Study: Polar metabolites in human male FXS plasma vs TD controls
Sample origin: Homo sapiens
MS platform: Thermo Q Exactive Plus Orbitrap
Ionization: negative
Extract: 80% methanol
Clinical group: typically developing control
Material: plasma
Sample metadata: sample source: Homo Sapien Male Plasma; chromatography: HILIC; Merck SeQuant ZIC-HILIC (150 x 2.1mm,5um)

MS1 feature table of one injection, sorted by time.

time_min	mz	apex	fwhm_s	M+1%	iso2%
7.54	247.040	8.7e4	14	-	-
7.54	268.801	8.2e4	14	-	-
7.54	262.784	7.8e4	10	-	-
7.54	315.905	7.6e4	10	-	-
7.54	249.024	6.8e4	11	-	-
7.54	221.049	1.2e5	10	-	-
7.54	223.028	7.1e4	11	-	-
7.56	363.023	6.1e5	10	-	-
7.56	164.839	5.3e5	10	-	-
7.56	165.836	5.3e5	14	-	-
7.56	162.842	5.2e5	10	-	-
7.56	144.869	4.4e5	14	-	-
7.56	166.834	2.6e5	7	-	-
7.56	167.833	1.6e5	9	-	-
7.56	239.115	1.4e5	6	-	-
7.56	140.034	1.3e5	23	-	-
7.56	275.054	1.1e5	16	-	-
7.56	150.886	9.5e4	16	-	-
7.56	285.062	8.6e4	11	-	-
7.56	270.798	6.5e4	14	-	-
7.56	302.066	7.2e5	17	14	-
7.56	326.065	1.9e5	7	9	27
7.58	134.894	8.1e5	23	-	-
7.58	133.051	6.7e5	7	-	-
7.58	290.088	6.1e5	7	9	-
7.58	129.018	5.5e5	9	-	-
7.58	134.864	3.8e5	23	-	-
7.58	250.093	3.0e5	9	4	-
7.58	160.051	2.6e5	10	-	-
7.58	191.019	1.8e5	17	-	-
7.58	212.094	1.4e5	9	-	-
7.58	94.976	1.3e5	10	-	-
7.58	279.039	1.2e5	14	-	-
7.58	232.083	1.2e5	13	-	-
7.58	200.057	1.1e5	9	-	-
7.58	150.041	1.0e5	20	-	-
7.58	187.097	1.0e5	21	-	-
7.58	199.062	1.0e5	9	-	-
7.58	193.090	8.8e4	9	-	-
7.58	162.030	8.4e4	7	-	-
7.58	257.939	7.9e4	24	-	-
7.58	137.939	7.5e4	10	-	-
7.58	329.153	6.9e4	4	-	-
7.58	236.077	6.6e4	9	-	-
7.58	230.904	6.5e4	7	-	-
7.61	132.867	8.1e5	11	-	-
7.61	199.804	7.5e5	23	-	-
7.61	203.067	7.5e5	7	-	-
7.61	91.029	6.2e5	6	-	-
7.61	164.835	3.4e5	10	-	-
7.61	369.121	2.8e5	9	11	-
7.61	280.104	2.7e5	10	16	-
7.61	319.007	2.6e5	9	21	45
7.61	105.018	2.3e5	44	-	-
7.61	169.833	2.2e5	20	-	-
7.61	136.862	2.1e5	21	-	-
7.61	167.836	2.0e5	10	-	-
7.61	188.057	1.4e5	9	-	-
7.61	230.068	1.4e5	13	-	-
7.61	137.023	1.1e5	88	-	-
7.61	103.002	1.1e5	16	-	-
7.61	371.137	1.1e5	11	-	-
7.61	158.081	9.2e4	14	-	-
7.61	171.830	8.0e4	6	-	-
7.61	158.846	7.7e4	9	-	-
7.61	318.010	7.5e4	7	-	-
7.61	258.982	1.9e5	9	-	-
7.63	116.034	2.4e5	50	-	-
7.63	215.021	2.3e5	9	-	-
7.63	260.980	2.1e5	9	-	-
7.63	215.042	2.1e5	11	-	-
7.63	201.801	2.0e5	9	-	-
7.63	84.942	1.0e5	47	-	-
7.63	127.039	1.0e5	21	-	-
7.63	193.815	9.8e4	10	-	-
7.63	89.036	7.1e4	10	-	-
7.63	117.045	6.7e4	9	-	-
7.66	133.051	8.2e5	6	-	-
7.66	134.035	7.8e5	9	-	-
7.66	82.028	6.6e5	7	-	-
7.66	87.007	6.3e5	153	-	-
7.66	159.067	6.0e5	10	-	-
7.66	120.056	5.7e5	10	-	-
7.66	80.964	5.5e5	21	-	-
7.66	82.040	5.3e5	6	-	-
7.66	81.044	5.3e5	47	-	-
7.66	107.024	5.3e5	7	-	-
7.66	123.055	5.2e5	21	-	-
7.66	175.062	5.2e5	10	-	-
7.66	124.050	5.1e5	7	-	-
7.66	186.078	4.9e5	10	-	-
7.66	108.019	4.8e5	6	-	-
7.66	150.066	4.7e5	9	-	-
7.66	110.035	4.4e5	9	-	-
7.66	147.067	4.1e5	10	-	-
7.66	125.034	3.8e5	9	-	-
7.66	95.024	3.7e5	9	-	-
7.66	162.066	3.6e5	10	-	-
7.66	177.077	3.2e5	10	-	-
7.66	86.023	3.0e5	19	-	-
7.66	99.019	3.0e5	6	-	-
7.66	146.035	2.6e5	19	-	-
7.66	173.082	2.6e5	10	-	-
7.66	138.066	2.5e5	9	-	-
7.66	213.089	2.5e5	10	-	-
7.66	119.024	2.4e5	9	-	-
7.66	146.071	2.4e5	10	-	-
7.66	116.024	2.3e5	9	-	-
7.66	114.018	2.3e5	9	-	-
7.66	160.061	2.2e5	29	-	-
7.66	138.030	2.2e5	10	-	-
7.66	185.082	2.1e5	9	-	-
7.66	150.030	2.1e5	7	-	-
7.66	164.046	2.1e5	9	-	-
7.66	139.050	2.0e5	10	-	-
7.66	76.003	2.0e5	4	-	-
7.66	152.045	2.0e5	10	-	-
7.66	166.061	1.9e5	7	-	-
7.66	134.071	1.9e5	14	-	-
7.66	97.039	1.9e5	7	-	-
7.66	151.050	1.9e5	10	-	-
7.66	162.077	1.8e5	9	-	-
7.66	135.055	1.8e5	10	-	-
7.66	174.066	1.8e5	20	-	-
7.66	165.077	1.7e5	7	-	-
7.66	113.034	1.6e5	9	-	-
7.66	96.008	1.6e5	17	-	-
7.66	151.062	1.6e5	6	-	-
7.66	120.019	1.6e5	9	-	-
7.66	200.093	1.5e5	9	-	-
7.66	111.055	1.4e5	17	-	-
7.66	161.082	1.3e5	10	-	-
7.66	135.019	1.3e5	7	-	-
7.66	164.082	1.3e5	6	-	-
7.66	204.088	1.2e5	7	-	-
7.66	149.035	8.9e4	10	-	-
7.66	165.066	8.9e4	20	-	-
7.66	142.040	8.1e4	9	-	-
7.66	217.072	7.7e4	6	-	-
7.66	227.069	6.6e4	6	-	-
7.68	130.086	6.0e5	26	-	-
7.68	167.057	1.4e5	20	-	-
7.68	255.822	5.9e5	5	-	-
7.68	257.819	5.8e5	5	-	-
7.68	259.816	2.5e5	6	-	-
7.68	297.823	8.1e4	6	-	-
7.70	239.023	2.0e5	30	-	-
7.70	219.845	1.2e5	6	-	-
7.70	74.992	1.0e5	20	-	-
7.70	123.901	9.0e4	7	-	-
7.70	221.842	8.4e4	6	-	-
7.70	109.028	7.8e4	9	-	-
7.70	154.086	6.8e4	10	-	-
7.71	275.000	1.9e5	10	-	-
7.73	95.012	2.2e5	10	-	-
7.75	96.976	7.4e5	24	-	-
7.75	133.051	6.2e5	6	-	-
7.75	198.078	4.0e5	10	-	-
7.75	108.038	2.7e5	10	-	-
7.75	158.046	2.6e5	10	-	-
7.75	183.067	2.6e5	9	-	-
7.75	210.078	2.5e5	10	-	-
7.75	225.089	2.0e5	8	-	-
7.75	200.093	2.0e5	9	-	-
7.75	156.056	1.8e5	7	-	-
7.75	146.054	1.8e5	7	-	-
7.75	211.073	1.7e5	7	-	-
7.75	123.019	1.7e5	9	-	-
7.75	133.059	1.7e5	7	-	-
7.75	196.062	1.6e5	6	-	-
7.75	158.071	1.6e5	6	-	-
7.75	166.061	1.5e5	10	-	-
7.75	169.051	1.5e5	7	-	-
7.75	94.976	1.5e5	9	-	-
7.75	200.057	1.5e5	9	-	-
7.75	204.088	1.5e5	9	-	-
7.75	188.057	1.3e5	10	-	-
7.75	212.020	1.3e5	10	-	-
7.75	94.992	1.2e5	13	-	-
7.75	151.061	1.2e5	7	-	-
7.75	223.073	1.0e5	3	-	-
7.75	213.078	1.0e5	6	-	-
7.75	251.105	9.3e4	3	-	-
7.75	132.038	9.3e4	6	-	-
7.75	278.116	7.4e4	4	-	-
7.75	370.987	7.3e4	13	-	-
7.75	257.033	7.0e4	10	-	-
7.75	270.111	6.8e4	4	-	-
7.75	97.181	6.6e4	6	-	-
7.76	308.099	2.2e5	15	17	6
7.77	190.073	2.7e5	10	-	-
7.77	215.022	2.6e5	14	-	-
7.77	182.046	9.3e4	14	-	-
7.77	259.091	8.5e4	6	-	-
7.77	200.053	8.4e4	7	-	-
7.77	100.984	6.8e4	9	-	-
7.80	93.044	7.4e5	6	-	-
7.80	90.008	6.4e5	9	-	-
7.80	133.051	5.5e5	6	-	-
7.80	95.012	3.3e5	7	-	-
